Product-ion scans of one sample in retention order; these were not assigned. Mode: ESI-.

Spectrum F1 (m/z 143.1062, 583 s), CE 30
              ProductMz    relative abundance %
                 82.604                      19
                104.727                      16
                143.107                     100

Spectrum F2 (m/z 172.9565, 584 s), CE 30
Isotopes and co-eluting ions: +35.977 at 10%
              ProductMz    relative abundance %
                154.946                     100
                172.957                      20

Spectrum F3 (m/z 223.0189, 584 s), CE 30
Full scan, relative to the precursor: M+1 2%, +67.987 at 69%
              ProductMz    relative abundance %
                141.015                     100

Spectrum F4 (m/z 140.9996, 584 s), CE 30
              ProductMz    relative abundance %
                 99.513                     100

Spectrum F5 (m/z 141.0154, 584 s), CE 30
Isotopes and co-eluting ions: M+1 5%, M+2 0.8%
              ProductMz    relative abundance %
                 90.394                     100
                100.526                     100

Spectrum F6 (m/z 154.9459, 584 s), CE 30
              ProductMz    relative abundance %
                 72.991                      16
                 92.049                       1
                 98.872                       1
                154.946                     100

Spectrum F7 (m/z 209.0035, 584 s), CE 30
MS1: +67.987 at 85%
              ProductMz    relative abundance %
                127.000                     100
                141.015                      21

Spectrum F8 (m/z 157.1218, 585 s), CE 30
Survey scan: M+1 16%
              ProductMz    relative abundance %
                 75.007                      31
                 89.023                      12
                 93.052                      10
                 98.937                      26
                113.925                     100
                157.122                     100

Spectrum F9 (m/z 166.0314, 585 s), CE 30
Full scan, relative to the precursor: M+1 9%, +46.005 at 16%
              ProductMz    relative abundance %
                 77.628                      85
                107.613                      80
                120.922                      93
                148.021                     100

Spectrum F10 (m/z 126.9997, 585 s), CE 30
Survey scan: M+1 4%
              ProductMz    relative abundance %
                 98.934                     100
                 98.942                      93
                104.917                      95

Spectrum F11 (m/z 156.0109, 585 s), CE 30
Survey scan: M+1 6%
              ProductMz    relative abundance %
                 78.972                       2
                 79.980                       3
                 92.049                      47
                156.011                     100

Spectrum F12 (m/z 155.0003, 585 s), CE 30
              ProductMz    relative abundance %
                 72.991                     100
                 73.028                      12
                 94.980                       9
                113.059                      10
                119.908                       8

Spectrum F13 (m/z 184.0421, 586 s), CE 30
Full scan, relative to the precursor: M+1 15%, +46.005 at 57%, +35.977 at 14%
              ProductMz    relative abundance %
                 76.968                       6
                 94.979                       3
                142.841                       1
                152.874                       1
                166.032                      10
                182.026                       2
                184.042                     100

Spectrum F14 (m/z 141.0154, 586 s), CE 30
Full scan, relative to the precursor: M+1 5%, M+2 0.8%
              ProductMz    relative abundance %
                 73.002                      83
                 76.081                      82
                 76.912                      88
                 80.895                      75
                 80.954                      80
                 83.899                      80
                 88.009                      74
                 95.042                      88
                100.030                      86
                103.874                      84
                114.144                      81
                120.917                     100
                122.019                      87
                127.943                      89
                130.124                      95
                131.955                      98
                135.964                      85

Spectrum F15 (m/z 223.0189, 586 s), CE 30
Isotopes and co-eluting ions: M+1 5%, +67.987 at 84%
              ProductMz    relative abundance %
                 99.005                       4
                141.015                     100

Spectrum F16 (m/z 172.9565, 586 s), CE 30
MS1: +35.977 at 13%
              ProductMz    relative abundance %
                154.946                     100
                172.956                      20

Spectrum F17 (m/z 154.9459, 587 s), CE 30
              ProductMz    relative abundance %
                 72.992                      14
                 73.028                       1
                 94.978                       2
                152.060                       1
                154.946                     100

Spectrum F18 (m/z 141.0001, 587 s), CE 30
              ProductMz    relative abundance %
                 74.980                      79
                 79.557                      95
                 86.508                      97
                100.289                     100

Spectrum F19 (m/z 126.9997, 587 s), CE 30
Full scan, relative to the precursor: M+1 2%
              ProductMz    relative abundance %
                 72.553                     100
                 88.642                      94

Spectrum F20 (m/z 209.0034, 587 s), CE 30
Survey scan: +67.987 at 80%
              ProductMz    relative abundance %
                127.000                     100
                141.016                      21

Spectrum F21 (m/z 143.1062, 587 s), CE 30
              ProductMz    relative abundance %
                106.200                      22
                118.894                      20
                143.106                     100

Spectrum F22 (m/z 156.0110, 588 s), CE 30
              ProductMz    relative abundance %
                 79.980                       4
                 92.049                      51
                156.011                     100

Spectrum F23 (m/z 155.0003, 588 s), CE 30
              ProductMz    relative abundance %
                 72.992                     100
                 80.817                       8
                 88.227                       7

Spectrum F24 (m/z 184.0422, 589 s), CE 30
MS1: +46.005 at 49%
              ProductMz    relative abundance %
                 76.969                       6
                 94.979                       3
                164.017                       1
                166.031                      10
                182.027                       1
                184.042                     100

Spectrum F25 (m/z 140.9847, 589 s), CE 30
              ProductMz    relative abundance %
                 90.979                     100

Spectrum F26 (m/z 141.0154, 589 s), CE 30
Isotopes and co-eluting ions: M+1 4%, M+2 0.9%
              ProductMz    relative abundance %
                 82.484                      87
                104.159                     100

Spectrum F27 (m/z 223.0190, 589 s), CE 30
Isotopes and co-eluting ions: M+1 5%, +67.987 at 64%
              ProductMz    relative abundance %
                 99.005                       5
                141.015                     100
                141.052                       4

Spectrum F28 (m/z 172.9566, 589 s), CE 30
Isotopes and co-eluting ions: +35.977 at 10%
              ProductMz    relative abundance %
                154.946                     100
                172.956                      22

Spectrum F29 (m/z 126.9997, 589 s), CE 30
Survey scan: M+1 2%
              ProductMz    relative abundance %
                 76.013                      97
                 79.070                     100

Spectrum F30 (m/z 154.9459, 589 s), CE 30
              ProductMz    relative abundance %
                 72.991                      20
                 73.028                       2
                114.950                       1
                154.946                     100

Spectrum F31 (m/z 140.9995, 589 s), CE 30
              ProductMz    relative abundance %
                 93.815                      88
                 98.284                      91
                101.074                     100
                129.209                      86

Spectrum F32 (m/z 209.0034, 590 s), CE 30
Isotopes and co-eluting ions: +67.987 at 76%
              ProductMz    relative abundance %
                 76.968                       4
                127.000                     100
                141.015                      19
                191.054                       4

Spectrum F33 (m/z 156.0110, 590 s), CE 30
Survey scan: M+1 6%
              ProductMz    relative abundance %
                 78.972                       2
                 79.980                       4
                 92.049                      45
                156.011                     100

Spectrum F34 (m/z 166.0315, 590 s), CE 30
              ProductMz    relative abundance %
                119.032                     100
                127.271                      93

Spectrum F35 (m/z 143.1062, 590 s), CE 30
              ProductMz    relative abundance %
                 86.921                      18
                 93.967                      19
                110.012                      18
                143.106                     100

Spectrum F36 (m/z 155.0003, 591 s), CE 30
              ProductMz    relative abundance %
                 70.660                       9
                 72.992                     100
                 77.605                       9
                 81.765                       8
                 96.710                       8
                 97.586                       8
                 98.206                       8
                110.674                       9
                117.400                       9
                124.524                       9

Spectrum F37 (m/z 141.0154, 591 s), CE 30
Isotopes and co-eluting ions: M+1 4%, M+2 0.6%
              ProductMz    relative abundance %
                 84.943                     100
                 87.958                      84
                117.555                      77

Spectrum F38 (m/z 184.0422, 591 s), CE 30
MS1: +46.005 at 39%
              ProductMz    relative abundance %
                 76.969                       7
                 94.979                       5
                166.032                      10
                166.085                       1
                182.026                       1
                184.042                     100

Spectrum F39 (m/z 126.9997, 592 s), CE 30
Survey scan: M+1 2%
              ProductMz    relative abundance %
                 97.121                     100

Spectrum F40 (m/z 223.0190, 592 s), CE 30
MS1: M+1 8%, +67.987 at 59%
              ProductMz    relative abundance %
                 99.005                       5
                141.015                     100

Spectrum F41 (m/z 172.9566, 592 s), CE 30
              ProductMz    relative abundance %
                154.946                     100
                172.957                      19

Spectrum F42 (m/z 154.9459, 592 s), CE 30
              ProductMz    relative abundance %
                 72.992                      20
                 73.028                       2
                 99.057                       1
                154.946                     100

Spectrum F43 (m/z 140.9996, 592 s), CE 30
              ProductMz    relative abundance %
                 85.592                      92
                 86.332                      85
                 93.554                      90
                119.188                     100

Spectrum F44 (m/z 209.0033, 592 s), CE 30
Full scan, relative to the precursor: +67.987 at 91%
              ProductMz    relative abundance %
                127.000                     100
                141.015                      24
                166.982                       5

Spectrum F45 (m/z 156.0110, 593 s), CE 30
              ProductMz    relative abundance %
                 78.972                       4
                 92.049                      42
                156.011                     100

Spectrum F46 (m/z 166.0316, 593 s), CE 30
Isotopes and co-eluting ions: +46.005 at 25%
              ProductMz    relative abundance %
                111.296                      85
                120.479                     100

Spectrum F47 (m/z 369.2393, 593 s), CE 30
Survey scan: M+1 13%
              ProductMz    relative abundance %
                 80.943                      29
                124.154                      30
                186.141                      28
                199.131                     100
                206.757                      29
                339.915                      31

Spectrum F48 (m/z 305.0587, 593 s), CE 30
              ProductMz    relative abundance %
                141.015                     100
                141.051                       6

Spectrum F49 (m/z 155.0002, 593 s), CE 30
              ProductMz    relative abundance %
                 72.991                     100
                 73.028                      10
                117.466                       7

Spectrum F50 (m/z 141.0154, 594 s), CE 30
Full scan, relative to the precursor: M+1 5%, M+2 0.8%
              ProductMz    relative abundance %
                 78.158                      92
                 84.515                      88
                 92.679                      92
                105.960                     100

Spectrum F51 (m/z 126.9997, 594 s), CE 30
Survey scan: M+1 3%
              ProductMz    relative abundance %
                 74.912                     100

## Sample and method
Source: Homo sapiens
Acquired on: Thermo Q Exactive Plus Orbitrap
Time: time point 2
Material: jejunum lumen supernatant
Method: CSH, negative mode
This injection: factor: Time point 2
Study: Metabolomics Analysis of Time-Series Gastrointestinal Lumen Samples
